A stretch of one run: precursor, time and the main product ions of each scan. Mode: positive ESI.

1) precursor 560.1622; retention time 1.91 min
{Mz = 185.042; int = 55 | Mz = 203.053; int = 108 | Mz = 218.046; int = 279 | Mz = 365.105; int = 999}

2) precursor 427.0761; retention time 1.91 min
{Mz = 170.997; int = 117 | Mz = 189.007; int = 117 | Mz = 201.008; int = 170 | Mz = 219.018; int = 145 | Mz = 243.017; int = 179 | Mz = 261.028; int = 999 | Mz = 265.023; int = 144 | Mz = 273.028; int = 95 | Mz = 279.039; int = 599 | Mz = 279.067; int = 62 | Mz = 291.038; int = 189 | Mz = 321.050; int = 367 | Mz = 351.061; int = 85 | Mz = 427.077; int = 204}

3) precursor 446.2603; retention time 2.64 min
{Mz = 89.060; int = 133 | Mz = 133.085; int = 174 | Mz = 239.148; int = 999 | Mz = 446.260; int = 62}

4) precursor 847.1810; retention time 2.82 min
{Mz = 158.996; int = 262 | Mz = 177.007; int = 181 | Mz = 185.011; int = 211 | Mz = 203.022; int = 155 | Mz = 219.017; int = 573 | Mz = 237.030; int = 45 | Mz = 243.018; int = 131 | Mz = 245.033; int = 450 | Mz = 345.049; int = 174 | Mz = 361.099; int = 48 | Mz = 363.060; int = 646 | Mz = 381.070; int = 241 | Mz = 381.870; int = 47 | Mz = 531.102; int = 999}

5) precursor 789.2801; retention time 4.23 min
{Mz = 127.039; int = 57 | Mz = 147.044; int = 69 | Mz = 177.055; int = 779 | Mz = 178.058; int = 180 | Mz = 321.095; int = 58 | Mz = 339.107; int = 79 | Mz = 340.111; int = 75 | Mz = 403.123; int = 52 | Mz = 409.184; int = 263 | Mz = 497.159; int = 86 | Mz = 539.172; int = 76 | Mz = 644.933; int = 56 | Mz = 745.978; int = 49 | Mz = 789.277; int = 999}

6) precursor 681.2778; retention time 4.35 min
{Mz = 204.065; int = 49 | Mz = 206.080; int = 40 | Mz = 259.108; int = 41 | Mz = 301.118; int = 475 | Mz = 313.118; int = 43 | Mz = 319.129; int = 999 | Mz = 337.139; int = 173}

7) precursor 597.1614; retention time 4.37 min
{Mz = 175.039; int = 163 | Mz = 207.065; int = 999 | Mz = 229.049; int = 198 | Mz = 351.106; int = 85}

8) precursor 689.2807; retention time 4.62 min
{Mz = 127.039; int = 70 | Mz = 177.054; int = 83 | Mz = 179.070; int = 67 | Mz = 207.065; int = 69 | Mz = 345.141; int = 152 | Mz = 361.117; int = 120 | Mz = 404.470; int = 59 | Mz = 474.201; int = 151 | Mz = 500.177; int = 58 | Mz = 517.185; int = 178 | Mz = 613.256; int = 75 | Mz = 657.068; int = 56 | Mz = 657.254; int = 629 | Mz = 689.273; int = 999}

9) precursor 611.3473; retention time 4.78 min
{Mz = 195.099; int = 129 | Mz = 207.066; int = 66 | Mz = 207.099; int = 75 | Mz = 223.130; int = 68 | Mz = 225.110; int = 88 | Mz = 237.111; int = 97 | Mz = 241.142; int = 45 | Mz = 253.141; int = 80 | Mz = 283.150; int = 105 | Mz = 396.175; int = 54 | Mz = 439.216; int = 165 | Mz = 472.227; int = 54 | Mz = 515.271; int = 164 | Mz = 611.341; int = 999}

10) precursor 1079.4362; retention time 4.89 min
{Mz = 313.119; int = 148 | Mz = 345.143; int = 134 | Mz = 411.155; int = 197 | Mz = 429.167; int = 152 | Mz = 573.209; int = 142 | Mz = 618.207; int = 432 | Mz = 619.213; int = 208 | Mz = 723.265; int = 555 | Mz = 741.272; int = 350 | Mz = 759.285; int = 999 | Mz = 780.259; int = 164 | Mz = 791.310; int = 195 | Mz = 885.315; int = 541 | Mz = 921.342; int = 507}

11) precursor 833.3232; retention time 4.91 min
{Mz = 71.007; int = 33 | Mz = 78.935; int = 41 | Mz = 82.878; int = 53 | Mz = 127.039; int = 66 | Mz = 175.147; int = 48 | Mz = 177.054; int = 170 | Mz = 266.920; int = 47 | Mz = 279.941; int = 47 | Mz = 341.109; int = 72 | Mz = 342.243; int = 48 | Mz = 514.194; int = 156 | Mz = 526.401; int = 52 | Mz = 833.318; int = 999}

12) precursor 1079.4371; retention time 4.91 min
{Mz = 411.158; int = 135 | Mz = 429.165; int = 130 | Mz = 447.176; int = 151 | Mz = 600.198; int = 140 | Mz = 618.208; int = 308 | Mz = 619.216; int = 189 | Mz = 705.258; int = 134 | Mz = 723.264; int = 364 | Mz = 741.274; int = 272 | Mz = 759.287; int = 999 | Mz = 791.311; int = 152 | Mz = 885.320; int = 423 | Mz = 903.325; int = 140 | Mz = 921.343; int = 373}

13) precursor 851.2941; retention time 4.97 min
{Mz = 74.098; int = 61 | Mz = 80.058; int = 55 | Mz = 134.102; int = 56 | Mz = 140.835; int = 70 | Mz = 177.055; int = 103 | Mz = 198.834; int = 68 | Mz = 207.065; int = 146 | Mz = 213.118; int = 60 | Mz = 223.112; int = 63 | Mz = 229.276; int = 60 | Mz = 312.822; int = 68 | Mz = 510.971; int = 73 | Mz = 624.725; int = 84 | Mz = 851.290; int = 999}

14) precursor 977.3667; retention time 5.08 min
{Mz = 166.086; int = 399 | Mz = 299.138; int = 194 | Mz = 325.118; int = 211 | Mz = 464.155; int = 236 | Mz = 481.161; int = 347 | Mz = 608.262; int = 363 | Mz = 616.227; int = 315 | Mz = 634.239; int = 999 | Mz = 635.183; int = 171 | Mz = 755.292; int = 169 | Mz = 762.285; int = 321 | Mz = 788.265; int = 959 | Mz = 791.310; int = 250 | Mz = 820.290; int = 445}

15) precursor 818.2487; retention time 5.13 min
{Mz = 127.039; int = 54 | Mz = 144.065; int = 74 | Mz = 177.055; int = 113 | Mz = 207.065; int = 66 | Mz = 472.141; int = 91 | Mz = 666.199; int = 999 | Mz = 818.246; int = 378}

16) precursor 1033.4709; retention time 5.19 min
{Mz = 313.118; int = 163 | Mz = 429.166; int = 186 | Mz = 447.174; int = 213 | Mz = 618.208; int = 387 | Mz = 619.219; int = 257 | Mz = 636.219; int = 293 | Mz = 723.264; int = 405 | Mz = 741.275; int = 361 | Mz = 759.285; int = 999 | Mz = 777.295; int = 584 | Mz = 791.315; int = 207 | Mz = 809.318; int = 238 | Mz = 965.416; int = 248 | Mz = 983.429; int = 194}

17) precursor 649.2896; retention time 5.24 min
{Mz = 434.207; int = 290 | Mz = 460.187; int = 999 | Mz = 478.198; int = 109 | Mz = 492.213; int = 298 | Mz = 581.238; int = 68 | Mz = 599.250; int = 116 | Mz = 617.256; int = 47}

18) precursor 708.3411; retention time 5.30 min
{Mz = 162.022; int = 134 | Mz = 179.048; int = 294 | Mz = 231.043; int = 96 | Mz = 233.059; int = 132 | Mz = 348.199; int = 112 | Mz = 397.204; int = 89 | Mz = 431.184; int = 175 | Mz = 440.248; int = 101 | Mz = 441.233; int = 109 | Mz = 525.260; int = 134 | Mz = 543.273; int = 320 | Mz = 561.283; int = 999 | Mz = 615.294; int = 105 | Mz = 633.303; int = 165}

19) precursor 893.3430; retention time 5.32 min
{Mz = 162.950; int = 54 | Mz = 177.055; int = 151 | Mz = 207.065; int = 111 | Mz = 236.979; int = 54 | Mz = 259.046; int = 54 | Mz = 392.655; int = 68 | Mz = 440.492; int = 68 | Mz = 482.172; int = 61 | Mz = 611.300; int = 60 | Mz = 893.338; int = 999}

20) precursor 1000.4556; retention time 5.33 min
{Mz = 177.054; int = 73 | Mz = 207.065; int = 119 | Mz = 277.215; int = 72 | Mz = 351.254; int = 43 | Mz = 426.267; int = 87 | Mz = 511.282; int = 80 | Mz = 529.294; int = 999 | Mz = 583.301; int = 43 | Mz = 601.316; int = 101 | Mz = 640.326; int = 57 | Mz = 658.335; int = 133 | Mz = 676.348; int = 417 | Mz = 691.344; int = 66 | Mz = 838.393; int = 95}

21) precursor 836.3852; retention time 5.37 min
{Mz = 270.103; int = 42 | Mz = 275.200; int = 87 | Mz = 349.237; int = 54 | Mz = 424.252; int = 88 | Mz = 458.208; int = 152 | Mz = 509.268; int = 97 | Mz = 527.278; int = 999 | Mz = 581.287; int = 82 | Mz = 599.299; int = 130 | Mz = 638.313; int = 44 | Mz = 656.318; int = 82 | Mz = 674.332; int = 192}

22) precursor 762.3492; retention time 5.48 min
{Mz = 270.103; int = 56 | Mz = 275.201; int = 64 | Mz = 282.151; int = 51 | Mz = 333.189; int = 42 | Mz = 350.214; int = 88 | Mz = 368.226; int = 99 | Mz = 384.171; int = 196 | Mz = 453.242; int = 999 | Mz = 525.259; int = 53 | Mz = 600.293; int = 135}

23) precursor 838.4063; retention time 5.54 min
{Mz = 272.119; int = 78 | Mz = 277.216; int = 116 | Mz = 351.254; int = 71 | Mz = 426.268; int = 98 | Mz = 511.282; int = 104 | Mz = 529.294; int = 999 | Mz = 583.307; int = 68 | Mz = 601.317; int = 121 | Mz = 658.338; int = 93 | Mz = 676.347; int = 204}

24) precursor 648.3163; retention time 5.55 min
{Mz = 69.059; int = 46 | Mz = 113.097; int = 46 | Mz = 127.076; int = 45 | Mz = 161.836; int = 46 | Mz = 199.188; int = 49 | Mz = 272.118; int = 111 | Mz = 336.859; int = 112 | Mz = 362.107; int = 58 | Mz = 398.236; int = 92 | Mz = 443.783; int = 52 | Mz = 501.263; int = 999 | Mz = 517.946; int = 62 | Mz = 573.284; int = 147 | Mz = 648.309; int = 75}

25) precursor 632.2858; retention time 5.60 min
{Mz = 145.061; int = 62 | Mz = 177.032; int = 76 | Mz = 177.055; int = 45 | Mz = 297.127; int = 67 | Mz = 306.076; int = 46 | Mz = 322.072; int = 57 | Mz = 323.078; int = 42 | Mz = 325.121; int = 129 | Mz = 366.209; int = 84 | Mz = 383.162; int = 44 | Mz = 416.161; int = 114 | Mz = 451.226; int = 113 | Mz = 467.222; int = 60 | Mz = 485.232; int = 999}

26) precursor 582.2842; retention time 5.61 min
{Mz = 184.074; int = 63 | Mz = 313.118; int = 69 | Mz = 325.118; int = 181 | Mz = 335.102; int = 114 | Mz = 353.113; int = 999 | Mz = 385.139; int = 305 | Mz = 409.176; int = 345 | Mz = 441.202; int = 122 | Mz = 476.183; int = 45 | Mz = 494.192; int = 348 | Mz = 550.256; int = 332 | Mz = 582.280; int = 242}

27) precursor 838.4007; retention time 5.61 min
{Mz = 272.118; int = 55 | Mz = 277.216; int = 106 | Mz = 409.250; int = 43 | Mz = 426.266; int = 77 | Mz = 529.294; int = 999 | Mz = 583.303; int = 41 | Mz = 599.302; int = 133 | Mz = 601.312; int = 105 | Mz = 676.345; int = 207}

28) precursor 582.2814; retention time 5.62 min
{Mz = 184.073; int = 81 | Mz = 313.118; int = 83 | Mz = 325.118; int = 163 | Mz = 335.101; int = 118 | Mz = 353.112; int = 999 | Mz = 385.141; int = 302 | Mz = 409.175; int = 333 | Mz = 441.200; int = 97 | Mz = 494.190; int = 240 | Mz = 550.258; int = 289 | Mz = 582.281; int = 209}

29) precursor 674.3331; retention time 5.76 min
{Mz = 231.044; int = 48 | Mz = 270.103; int = 84 | Mz = 275.201; int = 125 | Mz = 349.237; int = 43 | Mz = 356.188; int = 106 | Mz = 407.235; int = 41 | Mz = 424.252; int = 125 | Mz = 458.208; int = 282 | Mz = 509.268; int = 108 | Mz = 527.279; int = 999 | Mz = 581.294; int = 90 | Mz = 599.300; int = 122 | Mz = 638.313; int = 59 | Mz = 674.332; int = 60}

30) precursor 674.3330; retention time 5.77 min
{Mz = 215.128; int = 139 | Mz = 231.044; int = 64 | Mz = 259.148; int = 49 | Mz = 270.103; int = 70 | Mz = 275.202; int = 69 | Mz = 349.238; int = 51 | Mz = 356.189; int = 81 | Mz = 424.249; int = 108 | Mz = 458.206; int = 228 | Mz = 509.269; int = 66 | Mz = 527.278; int = 999 | Mz = 581.290; int = 53 | Mz = 599.298; int = 148 | Mz = 674.328; int = 80}

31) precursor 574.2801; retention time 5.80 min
{Mz = 82.870; int = 65 | Mz = 136.980; int = 47 | Mz = 170.099; int = 54 | Mz = 173.161; int = 47 | Mz = 249.184; int = 80 | Mz = 272.119; int = 175 | Mz = 313.728; int = 55 | Mz = 324.199; int = 63 | Mz = 342.211; int = 141 | Mz = 427.226; int = 999}

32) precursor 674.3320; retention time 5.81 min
{Mz = 231.043; int = 47 | Mz = 270.103; int = 95 | Mz = 275.200; int = 104 | Mz = 349.237; int = 42 | Mz = 356.188; int = 107 | Mz = 424.251; int = 100 | Mz = 458.208; int = 269 | Mz = 527.278; int = 999 | Mz = 599.299; int = 145 | Mz = 674.333; int = 62}

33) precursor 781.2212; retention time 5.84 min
{Mz = 85.029; int = 58 | Mz = 103.040; int = 47 | Mz = 109.029; int = 49 | Mz = 127.039; int = 262 | Mz = 145.029; int = 74 | Mz = 145.050; int = 70 | Mz = 169.050; int = 45 | Mz = 177.055; int = 999 | Mz = 261.077; int = 66 | Mz = 271.082; int = 43 | Mz = 285.076; int = 128 | Mz = 321.096; int = 51}

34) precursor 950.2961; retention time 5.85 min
{Mz = 85.029; int = 70 | Mz = 109.028; int = 82 | Mz = 127.039; int = 168 | Mz = 145.050; int = 76 | Mz = 169.050; int = 61 | Mz = 177.054; int = 999 | Mz = 245.917; int = 57 | Mz = 261.076; int = 107 | Mz = 274.042; int = 64 | Mz = 285.075; int = 193 | Mz = 285.953; int = 54 | Mz = 287.098; int = 60 | Mz = 573.156; int = 58 | Mz = 588.401; int = 61}

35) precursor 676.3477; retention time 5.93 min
{Mz = 170.100; int = 55 | Mz = 231.042; int = 47 | Mz = 272.118; int = 125 | Mz = 273.126; int = 45 | Mz = 277.216; int = 149 | Mz = 351.253; int = 57 | Mz = 409.251; int = 58 | Mz = 426.267; int = 152 | Mz = 511.283; int = 114 | Mz = 529.294; int = 999 | Mz = 583.302; int = 81 | Mz = 601.317; int = 100 | Mz = 640.324; int = 51 | Mz = 676.350; int = 48}

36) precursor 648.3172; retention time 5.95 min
{Mz = 83.086; int = 175 | Mz = 115.112; int = 121 | Mz = 162.022; int = 100 | Mz = 179.048; int = 256 | Mz = 233.059; int = 150 | Mz = 291.194; int = 129 | Mz = 323.167; int = 129 | Mz = 348.199; int = 118 | Mz = 357.147; int = 102 | Mz = 366.209; int = 435 | Mz = 398.236; int = 102 | Mz = 469.236; int = 291 | Mz = 501.263; int = 999 | Mz = 573.282; int = 97}

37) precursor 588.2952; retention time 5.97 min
{Mz = 209.153; int = 49 | Mz = 258.103; int = 139 | Mz = 263.201; int = 88 | Mz = 338.214; int = 143 | Mz = 356.225; int = 69 | Mz = 441.242; int = 999 | Mz = 513.263; int = 42 | Mz = 588.299; int = 71}

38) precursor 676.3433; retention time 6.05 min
{Mz = 277.216; int = 81 | Mz = 316.158; int = 74 | Mz = 352.229; int = 50 | Mz = 418.177; int = 130 | Mz = 426.268; int = 52 | Mz = 529.294; int = 999 | Mz = 601.317; int = 117}

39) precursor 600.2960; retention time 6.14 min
{Mz = 270.104; int = 57 | Mz = 275.200; int = 95 | Mz = 282.152; int = 67 | Mz = 293.211; int = 63 | Mz = 350.214; int = 115 | Mz = 368.225; int = 117 | Mz = 384.171; int = 183 | Mz = 453.241; int = 999 | Mz = 525.263; int = 49 | Mz = 600.298; int = 40}

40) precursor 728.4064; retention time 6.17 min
{Mz = 277.216; int = 304 | Mz = 295.228; int = 199 | Mz = 351.253; int = 485 | Mz = 352.227; int = 41 | Mz = 369.263; int = 999 | Mz = 592.417; int = 54 | Mz = 656.450; int = 42 | Mz = 659.374; int = 49}

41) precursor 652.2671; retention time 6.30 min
{Mz = 162.022; int = 49 | Mz = 179.048; int = 73 | Mz = 231.043; int = 40 | Mz = 291.195; int = 56 | Mz = 323.167; int = 80 | Mz = 348.199; int = 92 | Mz = 366.209; int = 199 | Mz = 384.175; int = 46 | Mz = 402.186; int = 233 | Mz = 451.224; int = 51 | Mz = 459.208; int = 65 | Mz = 469.237; int = 116 | Mz = 505.213; int = 999 | Mz = 577.234; int = 96}

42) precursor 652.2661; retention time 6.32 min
{Mz = 179.048; int = 67 | Mz = 291.195; int = 68 | Mz = 323.167; int = 75 | Mz = 348.200; int = 88 | Mz = 366.209; int = 217 | Mz = 384.178; int = 44 | Mz = 402.187; int = 269 | Mz = 451.227; int = 48 | Mz = 459.210; int = 90 | Mz = 469.236; int = 91 | Mz = 505.213; int = 999 | Mz = 577.233; int = 82 | Mz = 652.265; int = 55}

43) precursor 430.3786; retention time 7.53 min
{Mz = 163.112; int = 22 | Mz = 164.083; int = 224 | Mz = 165.091; int = 500 | Mz = 166.094; int = 74 | Mz = 205.122; int = 70 | Mz = 430.380; int = 999}

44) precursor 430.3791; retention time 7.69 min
{Mz = 164.083; int = 208 | Mz = 165.091; int = 432 | Mz = 166.094; int = 43 | Mz = 205.122; int = 73 | Mz = 430.380; int = 999}

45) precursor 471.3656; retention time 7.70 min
{Mz = 165.088; int = 999 | Mz = 181.120; int = 365 | Mz = 325.234; int = 457}

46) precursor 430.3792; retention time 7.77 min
{Mz = 163.111; int = 19 | Mz = 164.083; int = 215 | Mz = 165.091; int = 469 | Mz = 166.094; int = 48 | Mz = 205.122; int = 79 | Mz = 430.380; int = 999}

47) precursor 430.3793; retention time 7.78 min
{Mz = 164.083; int = 235 | Mz = 165.091; int = 463 | Mz = 166.094; int = 55 | Mz = 205.122; int = 73 | Mz = 430.380; int = 999}

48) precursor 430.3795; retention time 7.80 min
{Mz = 164.083; int = 218 | Mz = 165.091; int = 461 | Mz = 166.094; int = 60 | Mz = 205.122; int = 82 | Mz = 430.380; int = 999}

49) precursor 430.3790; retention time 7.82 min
{Mz = 163.112; int = 32 | Mz = 164.083; int = 211 | Mz = 165.091; int = 473 | Mz = 166.094; int = 83 | Mz = 205.122; int = 76 | Mz = 430.380; int = 999}

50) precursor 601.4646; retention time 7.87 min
{Mz = 177.088; int = 999 | Mz = 193.120; int = 337 | Mz = 207.099; int = 79 | Mz = 223.130; int = 83 | Mz = 295.187; int = 248 | Mz = 337.234; int = 297 | Mz = 367.245; int = 60 | Mz = 455.334; int = 280}

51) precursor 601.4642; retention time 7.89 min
{Mz = 177.088; int = 999 | Mz = 193.120; int = 340 | Mz = 207.099; int = 80 | Mz = 223.130; int = 70 | Mz = 295.188; int = 250 | Mz = 337.234; int = 274 | Mz = 367.245; int = 59 | Mz = 455.334; int = 276}

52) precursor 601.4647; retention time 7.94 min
{Mz = 177.088; int = 999 | Mz = 193.120; int = 354 | Mz = 207.099; int = 77 | Mz = 223.130; int = 72 | Mz = 295.187; int = 253 | Mz = 337.234; int = 302 | Mz = 367.245; int = 58 | Mz = 455.334; int = 303}

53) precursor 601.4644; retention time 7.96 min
{Mz = 177.088; int = 999 | Mz = 193.120; int = 377 | Mz = 207.099; int = 69 | Mz = 223.130; int = 70 | Mz = 295.188; int = 251 | Mz = 337.234; int = 314 | Mz = 367.245; int = 59 | Mz = 455.334; int = 294}

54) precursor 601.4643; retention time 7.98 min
{Mz = 177.088; int = 999 | Mz = 193.120; int = 366 | Mz = 207.099; int = 80 | Mz = 223.130; int = 86 | Mz = 295.187; int = 275 | Mz = 337.234; int = 322 | Mz = 367.245; int = 65 | Mz = 455.334; int = 314 | Mz = 497.380; int = 42}

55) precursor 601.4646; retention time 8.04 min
{Mz = 177.088; int = 999 | Mz = 193.120; int = 362 | Mz = 207.099; int = 68 | Mz = 223.130; int = 71 | Mz = 295.188; int = 268 | Mz = 337.234; int = 297 | Mz = 367.245; int = 64 | Mz = 455.334; int = 305}

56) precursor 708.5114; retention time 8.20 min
{Mz = 439.204; int = 129 | Mz = 495.265; int = 987 | Mz = 551.328; int = 999 | Mz = 607.391; int = 944 | Mz = 663.453; int = 579}

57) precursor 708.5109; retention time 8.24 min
{Mz = 439.203; int = 128 | Mz = 495.266; int = 922 | Mz = 551.328; int = 999 | Mz = 607.391; int = 875 | Mz = 663.453; int = 547}

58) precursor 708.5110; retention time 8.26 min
{Mz = 439.204; int = 125 | Mz = 495.266; int = 900 | Mz = 551.328; int = 999 | Mz = 607.391; int = 825 | Mz = 663.452; int = 560}

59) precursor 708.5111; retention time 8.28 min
{Mz = 439.202; int = 137 | Mz = 495.266; int = 906 | Mz = 551.328; int = 999 | Mz = 607.391; int = 924 | Mz = 663.453; int = 540}

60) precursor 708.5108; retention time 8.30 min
{Mz = 439.203; int = 148 | Mz = 495.266; int = 984 | Mz = 551.328; int = 999 | Mz = 607.391; int = 985 | Mz = 663.453; int = 605}

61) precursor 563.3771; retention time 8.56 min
{Mz = 177.088; int = 876 | Mz = 193.120; int = 71 | Mz = 193.906; int = 63 | Mz = 207.099; int = 999 | Mz = 215.137; int = 63 | Mz = 223.130; int = 365 | Mz = 253.141; int = 596 | Mz = 275.865; int = 78 | Mz = 283.152; int = 230 | Mz = 329.193; int = 92 | Mz = 336.764; int = 92 | Mz = 336.800; int = 136 | Mz = 369.225; int = 68 | Mz = 396.848; int = 60}

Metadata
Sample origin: Chamaedorea metallica
MS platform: Orbitrap Fusion
Study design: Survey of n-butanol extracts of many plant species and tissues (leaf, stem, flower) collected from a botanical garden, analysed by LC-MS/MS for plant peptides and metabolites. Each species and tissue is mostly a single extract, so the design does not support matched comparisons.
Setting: botanical garden, adult live plants
Material: leaf
Data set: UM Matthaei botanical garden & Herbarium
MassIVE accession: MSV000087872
